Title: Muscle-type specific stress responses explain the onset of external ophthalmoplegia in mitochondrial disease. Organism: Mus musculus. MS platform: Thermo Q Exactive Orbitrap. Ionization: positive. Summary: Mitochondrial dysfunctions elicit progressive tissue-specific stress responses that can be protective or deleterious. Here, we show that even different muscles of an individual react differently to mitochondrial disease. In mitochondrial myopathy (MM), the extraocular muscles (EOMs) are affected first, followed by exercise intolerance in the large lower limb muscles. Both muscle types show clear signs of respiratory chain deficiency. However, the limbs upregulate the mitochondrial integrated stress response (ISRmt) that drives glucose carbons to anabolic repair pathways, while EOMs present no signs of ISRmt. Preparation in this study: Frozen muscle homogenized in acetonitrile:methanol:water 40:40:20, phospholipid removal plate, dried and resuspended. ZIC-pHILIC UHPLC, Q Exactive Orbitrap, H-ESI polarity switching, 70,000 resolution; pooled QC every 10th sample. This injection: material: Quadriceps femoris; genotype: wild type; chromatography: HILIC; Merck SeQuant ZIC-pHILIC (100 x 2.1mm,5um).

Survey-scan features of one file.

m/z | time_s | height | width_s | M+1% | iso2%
212.106 | 683 | 2.5e5 | 8 | - | -
276.084 | 683 | 2.4e5 | 6 | - | -
137.043 | 683 | 2.2e5 | 5 | - | -
195.088 | 683 | 2.1e5 | 8 | - | -
58.065 | 683 | 2.0e5 | 8 | - | -
217.082 | 683 | 1.8e5 | 15 | - | -
359.104 | 683 | 1.7e5 | 11 | - | -
58.022 | 683 | 1.4e5 | 18 | - | -
168.069 | 683 | 1.4e5 | 7 | - | -
212.104 | 683 | 1.3e5 | 15 | - | -
550.234 | 683 | 1.3e5 | 6 | - | -
447.031 | 684 | 1.7e6 | 8 | 11 | 3
59.061 | 684 | 1.4e6 | 12 | - | -
276.156 | 684 | 2.7e5 | 12 | - | -
389.132 | 684 | 2.5e5 | 9 | - | -
233.113 | 684 | 2.1e5 | 9 | - | -
487.166 | 684 | 2.0e5 | 19 | - | -
505.177 | 684 | 1.9e5 | 20 | - | -
325.113 | 685 | 3.2e5 | 18 | 20 | -
545.009 | 685 | 1.6e5 | 13 | - | -
243.027 | 686 | 6.9e5 | 20 | 8 | -
219.134 | 686 | 2.3e5 | 9 | - | -
300.984 | 686 | 1.7e5 | 31 | - | -
145.050 | 686 | 1.3e5 | 12 | - | -
357.934 | 686 | 1.3e5 | 29 | - | -
263.053 | 687 | 2.3e5 | 9 | - | -
176.962 | 687 | 1.9e5 | 33 | - | -
114.066 | 689 | 2.8e6 | 21 | - | -
162.113 | 689 | 2.2e6 | 5 | - | -
90.055 | 689 | 1.5e6 | 15 | - | -
160.133 | 689 | 1.3e6 | 6 | - | -
98.984 | 689 | 6.2e5 | 11 | - | -
133.074 | 689 | 5.9e5 | 5 | - | -
258.110 | 689 | 2.1e5 | 9 | - | -
204.123 | 689 | 2.0e5 | 5 | - | -
229.155 | 689 | 1.8e5 | 6 | - | -
140.011 | 689 | 1.6e5 | 18 | - | -
242.133 | 689 | 1.5e5 | 5 | - | -
116.011 | 691 | 1.5e6 | 9 | - | -
447.068 | 691 | 8.3e5 | 10 | 13 | -
603.153 | 691 | 7.5e5 | 14 | 20 | 6
392.915 | 691 | 6.4e5 | 17 | - | -
294.938 | 691 | 4.6e5 | 18 | - | -
256.928 | 691 | 2.3e5 | 26 | - | -
511.108 | 691 | 1.7e5 | 12 | - | -
196.961 | 692 | 1.3e6 | 19 | - | -
409.942 | 692 | 8.2e5 | 18 | - | -
213.988 | 692 | 6.7e5 | 18 | - | -
507.919 | 692 | 6.5e5 | 17 | - | -
490.892 | 692 | 3.1e5 | 15 | - | -
414.884 | 692 | 2.7e5 | 17 | 14 | -
605.896 | 692 | 2.6e5 | 17 | - | -
302.064 | 692 | 2.6e5 | 10 | - | -
439.123 | 692 | 2.0e5 | 8 | 21 | -
703.872 | 692 | 1.5e5 | 13 | - | -
588.869 | 692 | 1.4e5 | 11 | - | -
311.965 | 693 | 8.3e5 | 19 | - | -
116.107 | 696 | 2.2e5 | 31 | - | -
191.066 | 697 | 4.5e5 | 11 | 10 | -
336.894 | 697 | 2.2e5 | 25 | - | -
116.011 | 698 | 1.3e6 | 15 | - | -
261.037 | 698 | 1.1e6 | 10 | 7 | -
98.984 | 698 | 5.6e5 | 13 | - | -
171.005 | 698 | 5.6e5 | 10 | - | -
278.064 | 698 | 3.3e5 | 21 | 7 | -
219.005 | 698 | 3.2e5 | 8 | 9 | -
273.037 | 699 | 2.9e5 | 10 | - | -
190.119 | 699 | 1.9e5 | 10 | - | -
416.861 | 699 | 1.7e5 | 27 | - | -
400.145 | 700 | 2.1e5 | 10 | - | -
427.095 | 703 | 5.1e5 | 11 | 17 | 9
218.125 | 703 | 1.7e5 | 11 | - | -
273.048 | 704 | 8.0e5 | 12 | 8 | -
198.097 | 704 | 3.0e5 | 10 | - | -
281.600 | 704 | 2.5e5 | 10 | 25 | -
291.130 | 705 | 1.8e6 | 10 | 11 | -
619.257 | 705 | 1.3e5 | 8 | 21 | -
241.129 | 706 | 1.7e6 | 5 | 7 | -
130.050 | 706 | 1.3e6 | 5 | 6 | -
143.048 | 706 | 7.4e5 | 6 | - | -
204.123 | 706 | 5.2e5 | 5 | - | -
227.114 | 706 | 4.8e5 | 5 | - | -
148.060 | 706 | 4.8e5 | 5 | - | -
387.010 | 706 | 3.0e5 | 5 | - | -
91.058 | 706 | 2.6e5 | 5 | - | -
115.050 | 706 | 1.4e5 | 6 | - | -
359.085 | 708 | 5.5e5 | 11 | 11 | -
362.119 | 710 | 2.0e5 | 8 | 20 | -
134.080 | 712 | 2.8e6 | 5 | - | -
241.129 | 712 | 1.9e6 | 5 | 9 | -
132.083 | 712 | 1.6e6 | 6 | 8 | -
132.035 | 712 | 1.5e6 | 5 | - | -
204.123 | 712 | 9.1e5 | 5 | - | -
72.081 | 712 | 5.8e5 | 137 | - | -
148.060 | 712 | 5.8e5 | 5 | - | -
227.113 | 712 | 5.3e5 | 5 | - | -
97.028 | 712 | 4.6e5 | 5 | - | -
98.984 | 712 | 4.0e5 | 4 | - | -
387.009 | 712 | 3.6e5 | 7 | - | -
86.060 | 712 | 3.4e5 | 6 | - | -
91.058 | 712 | 3.4e5 | 5 | - | -
84.044 | 712 | 3.2e5 | 5 | - | -
87.055 | 712 | 3.1e5 | 6 | - | -
58.065 | 712 | 2.7e5 | 6 | - | -
176.103 | 712 | 2.2e5 | 5 | - | -
87.044 | 712 | 1.9e5 | 5 | - | -
89.060 | 712 | 1.7e5 | 5 | - | -
152.057 | 716 | 1.8e6 | 11 | 6 | -
462.042 | 716 | 5.0e5 | 8 | 13 | -
249.108 | 717 | 1.9e5 | 10 | - | -
130.086 | 717 | 1.6e5 | 14 | - | -
59.061 | 718 | 1.6e6 | 19 | - | -
248.088 | 718 | 8.1e5 | 8 | 8 | -
142.086 | 718 | 1.7e5 | 13 | - | -
98.984 | 718 | 1.6e5 | 13 | - | -
104.071 | 720 | 1.7e6 | 7 | - | -
61.040 | 720 | 1.1e6 | 43 | - | -
83.060 | 721 | 2.8e6 | 13 | - | -
82.053 | 721 | 7.6e5 | 124 | - | -
277.103 | 721 | 2.4e5 | 10 | 12 | -
242.642 | 722 | 2.2e6 | 12 | 23 | -
278.064 | 722 | 1.3e6 | 11 | 6 | -
243.027 | 722 | 5.2e5 | 9 | - | -
225.016 | 722 | 5.1e5 | 9 | 7 | -
127.039 | 722 | 1.7e5 | 9 | - | -
261.037 | 723 | 1.2e6 | 11 | 6 | -
59.061 | 724 | 1.5e6 | 4 | - | -
428.037 | 725 | 7.0e5 | 19 | 12 | -
269.117 | 727 | 4.5e5 | 9 | 10 | -
148.060 | 728 | 2.2e6 | 9 | 5 | -
263.087 | 728 | 4.7e5 | 9 | 10 | -
287.087 | 728 | 3.6e5 | 9 | 15 | -
343.054 | 728 | 3.0e5 | 11 | - | -
262.140 | 728 | 2.4e5 | 11 | - | -
327.080 | 728 | 2.1e5 | 11 | 16 | -
408.161 | 729 | 2.2e5 | 11 | 19 | -
613.159 | 730 | 2.0e6 | 11 | 23 | 8
307.083 | 731 | 1.3e6 | 9 | 26 | -
249.072 | 733 | 1.5e5 | 7 | - | -
89.071 | 737 | 1.8e5 | 27 | - | -
61.040 | 739 | 7.2e5 | 8 | - | -
83.060 | 740 | 2.0e6 | 7 | - | -
238.038 | 741 | 5.9e5 | 8 | 5 | 4
205.155 | 741 | 5.7e5 | 13 | 8 | -
277.103 | 741 | 5.7e5 | 10 | 11 | -
58.065 | 741 | 1.8e5 | 52 | - | -
212.212 | 741 | 1.6e5 | 33 | - | -
259.093 | 742 | 2.0e5 | 10 | - | -
83.060 | 746 | 2.4e6 | 19 | - | -
59.061 | 746 | 1.7e6 | 21 | - | -
104.071 | 747 | 1.6e6 | 27 | - | -
263.087 | 749 | 3.5e5 | 10 | 11 | -
308.020 | 750 | 4.4e5 | 10 | 10 | -
245.077 | 750 | 1.3e5 | 10 | - | -
56.050 | 752 | 1.3e5 | 11 | - | -
90.055 | 753 | 8.5e5 | 26 | - | -
249.072 | 753 | 4.8e5 | 10 | 10 | -
375.224 | 755 | 1.5e5 | 10 | - | -
188.116 | 756 | 9.6e5 | 5 | 14 | -
109.076 | 756 | 5.9e5 | 18 | 8 | -
147.077 | 756 | 4.8e5 | 48 | - | -
255.145 | 756 | 4.3e5 | 12 | - | -
139.123 | 756 | 3.8e5 | 125 | - | -
221.150 | 756 | 2.2e5 | 10 | - | -
212.087 | 756 | 2.1e5 | 19 | - | -
360.012 | 756 | 1.5e5 | 13 | - | -
375.987 | 756 | 1.5e5 | 14 | - | -
212.106 | 756 | 1.4e5 | 26 | - | -
184.181 | 756 | 1.3e5 | 34 | - | -
137.046 | 758 | 8.3e5 | 11 | - | -
204.033 | 758 | 8.2e5 | 11 | 8 | -
240.054 | 758 | 3.1e5 | 11 | - | -
320.020 | 758 | 3.0e5 | 11 | - | -
355.057 | 759 | 1.1e6 | 11 | 9 | 5
675.054 | 759 | 1.8e5 | 8 | 22 | -
436.008 | 759 | 1.6e5 | 12 | - | -
90.055 | 762 | 8.7e5 | 35 | - | -
81.045 | 762 | 4.0e5 | 95 | - | -
83.060 | 763 | 2.6e6 | 33 | - | -
104.071 | 763 | 1.8e6 | 32 | - | -
123.055 | 763 | 1.4e6 | 31 | - | -
90.091 | 763 | 4.8e5 | 23 | - | -
123.055 | 768 | 1.2e6 | 6 | - | -
175.144 | 768 | 6.6e5 | 13 | 8 | -
360.069 | 768 | 1.5e5 | 10 | - | -
248.022 | 768 | 1.3e5 | 7 | - | -
116.011 | 769 | 1.5e5 | 13 | - | -
606.085 | 774 | 1.5e5 | 10 | 20 | -
301.152 | 777 | 1.8e6 | 14 | 10 | 1
151.080 | 777 | 2.0e5 | 11 | - | -
74.098 | 779 | 1.5e5 | 6 | - | -
464.081 | 781 | 8.8e5 | 11 | 15 | 3
87.092 | 781 | 5.7e5 | 19 | - | -
424.102 | 786 | 2.0e6 | 8 | 15 | 4
148.097 | 786 | 2.6e5 | 17 | 9 | -
132.102 | 791 | 5.7e5 | 172 | - | -
306.076 | 791 | 3.9e5 | 11 | 10 | -
420.125 | 792 | 2.3e5 | 11 | 18 | -
465.183 | 792 | 1.5e5 | 8 | 21 | -
137.046 | 793 | 6.4e5 | 7 | - | -
256.928 | 795 | 1.5e5 | 11 | - | -
118.086 | 798 | 2.8e6 | 36 | - | -
83.060 | 798 | 2.1e6 | 22 | - | -
104.071 | 798 | 1.6e6 | 17 | - | -
61.040 | 798 | 1.0e6 | 45 | - | -
104.107 | 798 | 3.0e5 | 5 | - | -
83.060 | 803 | 1.7e6 | 8 | - | -
62.060 | 805 | 5.5e5 | 6 | - | -
83.060 | 809 | 2.0e6 | 5 | - | -
61.040 | 810 | 1.2e6 | 6 | - | -
75.100 | 811 | 5.6e5 | 40 | - | -
59.061 | 812 | 1.8e6 | 14 | - | -
113.107 | 814 | 2.1e5 | 122 | - | -
60.081 | 816 | 1.0e6 | 7 | - | -
214.647 | 816 | 3.4e5 | 7 | - | -
104.100 | 817 | 3.3e5 | 12 | - | -
104.077 | 817 | 2.0e5 | 11 | - | -
131.082 | 817 | 1.6e5 | 22 | - | -
58.065 | 818 | 1.2e6 | 8 | - | -
414.884 | 819 | 2.2e5 | 49 | - | -
104.111 | 821 | 1.6e6 | 14 | - | -
104.113 | 821 | 3.5e5 | 14 | - | -
59.073 | 821 | 3.0e5 | 13 | - | -
157.097 | 822 | 1.2e6 | 14 | 6 | -
104.102 | 822 | 7.0e5 | 11 | - | -
137.046 | 822 | 6.6e5 | 90 | - | -
139.123 | 822 | 4.7e5 | 94 | - | -
176.962 | 822 | 3.2e5 | 18 | - | -
185.129 | 822 | 3.0e5 | 5 | - | -
233.150 | 822 | 2.8e5 | 8 | - | -
144.982 | 822 | 2.1e5 | 176 | - | -
198.185 | 822 | 2.0e5 | 29 | - | -
140.118 | 822 | 2.0e5 | 22 | - | -
193.134 | 822 | 1.9e5 | 27 | - | -
205.004 | 822 | 1.4e5 | 5 | - | -
173.081 | 822 | 1.4e5 | 6 | - | -
58.065 | 823 | 1.5e6 | 5 | 3 | -
83.060 | 824 | 2.7e6 | 25 | - | -
60.081 | 824 | 1.5e6 | 13 | 5 | -
61.040 | 824 | 1.2e6 | 50 | - | -
90.055 | 824 | 8.6e5 | 90 | - | -
105.104 | 824 | 7.8e5 | 16 | - | -
88.076 | 824 | 7.2e5 | 26 | - | -
130.086 | 825 | 2.1e5 | 22 | - | -
59.061 | 828 | 1.6e6 | 8 | - | -
347.229 | 828 | 8.9e5 | 18 | 16 | -
369.250 | 828 | 2.5e5 | 17 | - | -
56.050 | 828 | 1.7e5 | 13 | - | -
111.092 | 828 | 1.3e5 | 38 | - | -
191.139 | 829 | 1.5e6 | 14 | 8 | -
123.055 | 830 | 1.4e6 | 62 | - | -
115.087 | 831 | 5.0e5 | 5 | - | -
229.155 | 832 | 2.6e5 | 14 | - | -
228.171 | 834 | 5.7e5 | 13 | 14 | -
183.149 | 834 | 1.8e5 | 13 | - | -
340.223 | 835 | 3.7e5 | 12 | 22 | -
204.134 | 835 | 1.4e5 | 13 | - | -
115.087 | 836 | 7.1e5 | 15 | - | -
218.150 | 836 | 6.2e5 | 12 | 12 | -
177.087 | 836 | 5.9e5 | 14 | 8 | -
70.065 | 836 | 4.3e5 | 9 | - | -
265.112 | 836 | 2.5e5 | 26 | 15 | -
116.071 | 837 | 1.7e6 | 20 | 5 | -
83.060 | 838 | 1.8e6 | 5 | - | -
114.066 | 848 | 2.8e6 | 7 | - | -
83.060 | 848 | 1.8e6 | 11 | - | -
156.077 | 848 | 1.5e6 | 66 | - | -
132.077 | 848 | 1.3e6 | 18 | - | -
76.076 | 848 | 4.8e5 | 14 | - | -
59.061 | 849 | 1.6e6 | 18 | - | -
104.071 | 850 | 1.6e6 | 13 | - | -
203.007 | 854 | 1.1e6 | 11 | 11 | -
222.112 | 854 | 8.1e5 | 41 | - | -
284.197 | 854 | 8.0e5 | 53 | 14 | -
180.105 | 854 | 4.8e5 | 14 | 9 | 9
218.984 | 854 | 3.9e5 | 11 | - | -
300.984 | 854 | 3.7e5 | 12 | - | -
357.934 | 854 | 3.1e5 | 12 | 13 | 11
322.077 | 854 | 2.9e5 | 8 | - | -
291.640 | 854 | 2.5e5 | 10 | 26 | -
240.142 | 854 | 2.4e5 | 12 | - | -
231.969 | 854 | 2.3e5 | 18 | - | -
259.957 | 854 | 2.1e5 | 5 | - | -
214.099 | 854 | 2.1e5 | 19 | - | -
196.170 | 854 | 1.9e5 | 18 | - | -
212.084 | 854 | 1.9e5 | 6 | - | -
139.988 | 854 | 1.6e5 | 13 | - | -
371.316 | 854 | 1.6e5 | 5 | - | -
234.077 | 854 | 1.6e5 | 12 | - | -
213.094 | 854 | 1.5e5 | 11 | - | -
288.228 | 854 | 1.4e5 | 11 | - | -
256.928 | 854 | 1.4e5 | 5 | - | -
367.135 | 854 | 1.3e5 | 8 | - | -
275.935 | 854 | 1.3e5 | 5 | - | -
114.066 | 856 | 2.3e6 | 6 | - | -
104.071 | 860 | 1.9e6 | 12 | - | -
83.060 | 860 | 1.8e6 | 19 | - | -
212.104 | 860 | 1.7e5 | 12 | - | -
161.129 | 865 | 2.5e6 | 14 | 7 | -
132.077 | 865 | 1.1e6 | 80 | - | -
189.135 | 866 | 1.5e6 | 16 | 8 | -
193.131 | 877 | 7.9e5 | 11 | 14 | -
246.156 | 877 | 1.4e5 | 14 | - | -
104.071 | 878 | 1.4e6 | 8 | - | -
61.040 | 878 | 1.0e6 | 18 | 2 | -
83.060 | 881 | 1.8e6 | 16 | - | -
104.071 | 888 | 1.7e6 | 17 | - | -
132.102 | 888 | 8.8e5 | 28 | 7 | -
69.045 | 888 | 2.9e5 | 239 | - | -
83.060 | 891 | 1.7e6 | 8 | - | -
117.102 | 891 | 1.6e5 | 35 | - | -
84.081 | 892 | 2.7e5 | 5 | - | -
164.128 | 893 | 2.5e5 | 18 | - | -
59.061 | 894 | 1.5e6 | 5 | - | -
123.594 | 894 | 5.2e5 | 8 | - | -
139.123 | 894 | 4.0e5 | 36 | - | -
290.171 | 894 | 1.4e5 | 14 | - | -
229.155 | 896 | 2.5e5 | 15 | 14 | -
247.179 | 897 | 4.3e5 | 13 | - | -
83.060 | 898 | 1.9e6 | 6 | - | -
104.071 | 898 | 1.3e6 | 5 | - | -
90.055 | 898 | 5.0e5 | 5 | - | -
58.065 | 898 | 2.3e5 | 19 | - | -
267.059 | 898 | 1.9e5 | 30 | 17 | -
56.050 | 898 | 1.7e5 | 70 | - | -
246.168 | 899 | 2.5e5 | 15 | - | -
246.171 | 899 | 1.9e5 | 15 | - | -
147.106 | 900 | 3.5e5 | 12 | - | -
147.104 | 900 | 1.4e5 | 13 | - | -
203.223 | 902 | 7.3e5 | 17 | 11 | -
59.061 | 903 | 1.6e6 | 13 | - | -
61.040 | 903 | 1.2e6 | 14 | - | -
90.055 | 903 | 7.9e5 | 65 | - | -
95.060 | 903 | 4.6e5 | 42 | - | -
169.095 | 903 | 4.0e5 | 22 | - | -
60.056 | 903 | 3.8e5 | 38 | - | -
128.071 | 903 | 2.3e5 | 17 | - | -
158.621 | 903 | 2.2e5 | 9 | - | -
84.081 | 904 | 2.3e6 | 8 | 7 | -
358.201 | 904 | 1.9e6 | 15 | 15 | 5
293.218 | 904 | 1.5e6 | 12 | 15 | -
129.102 | 904 | 1.0e6 | 14 | 9 | -
300.690 | 904 | 4.1e5 | 18 | 50 | -
315.188 | 904 | 2.5e5 | 14 | 18 | 16
56.050 | 904 | 2.0e5 | 20 | - | -
212.106 | 904 | 1.6e5 | 59 | - | -
210.109 | 904 | 1.5e5 | 21 | - | -
212.084 | 904 | 1.5e5 | 46 | - | -
340.190 | 904 | 1.5e5 | 15 | - | -
147.107 | 905 | 3.3e5 | 12 | - | -
413.164 | 905 | 1.6e5 | 17 | 38 | -
149.117 | 907 | 1.3e5 | 12 | - | -
59.061 | 916 | 1.5e6 | 21 | - | -
118.086 | 918 | 2.8e6 | 15 | - | -
104.071 | 918 | 1.5e6 | 32 | - | -
300.984 | 930 | 1.4e5 | 24 | - | -
59.061 | 931 | 1.5e6 | 10 | - | -
70.065 | 932 | 2.1e5 | 5 | - | -
59.061 | 935 | 1.5e6 | 4 | - | -
158.092 | 935 | 1.2e6 | 6 | - | -
104.071 | 936 | 1.3e6 | 8 | - | -
61.040 | 936 | 1.1e6 | 5 | - | -
136.022 | 937 | 4.6e5 | 330 | - | -
238.115 | 937 | 3.7e5 | 13 | - | -
177.123 | 937 | 3.3e5 | 17 | - | -
175.109 | 937 | 2.7e5 | 12 | - | -
228.232 | 937 | 1.8e5 | 15 | - | -
212.085 | 937 | 1.6e5 | 55 | - | -
386.207 | 938 | 7.1e5 | 15 | 15 | -
175.127 | 938 | 6.1e5 | 17 | - | -
61.040 | 941 | 1.1e6 | 4 | - | -
70.065 | 941 | 4.4e5 | 6 | 4 | -
59.061 | 942 | 1.6e6 | 20 | - | -
176.116 | 942 | 1.4e6 | 14 | 5 | 3
130.098 | 942 | 5.4e5 | 17 | - | -
203.223 | 942 | 4.5e5 | 11 | 12 | -
349.231 | 942 | 4.1e5 | 13 | 13 | -
197.101 | 942 | 3.0e5 | 18 | - | -
159.610 | 942 | 2.0e5 | 6 | - | -
127.098 | 942 | 1.9e5 | 15 | - | -
60.056 | 942 | 1.5e5 | 6 | - | -
83.060 | 943 | 1.7e6 | 8 | - | -
158.092 | 943 | 1.6e6 | 8 | 6 | -
123.055 | 943 | 1.4e6 | 32 | - | -
116.071 | 943 | 4.2e5 | 102 | - | -
123.040 | 947 | 9.3e5 | 156 | - | -
175.132 | 947 | 1.3e5 | 19 | - | -
61.040 | 948 | 1.2e6 | 11 | - | -
95.060 | 950 | 2.6e5 | 32 | - | -
124.041 | 956 | 1.3e5 | 21 | - | -
257.153 | 958 | 4.7e5 | 386 | - | -
300.984 | 958 | 1.8e5 | 65 | - | -
357.934 | 958 | 1.5e5 | 62 | - | -
104.071 | 961 | 1.6e6 | 15 | - | -
83.060 | 961 | 1.4e6 | 13 | - | -
114.066 | 967 | 2.8e6 | 8 | - | -
59.061 | 967 | 1.5e6 | 30 | - | -
83.060 | 967 | 1.4e6 | 22 | - | -
136.022 | 967 | 4.1e5 | 7 | - | -
189.135 | 969 | 2.8e5 | 12 | 9 | -
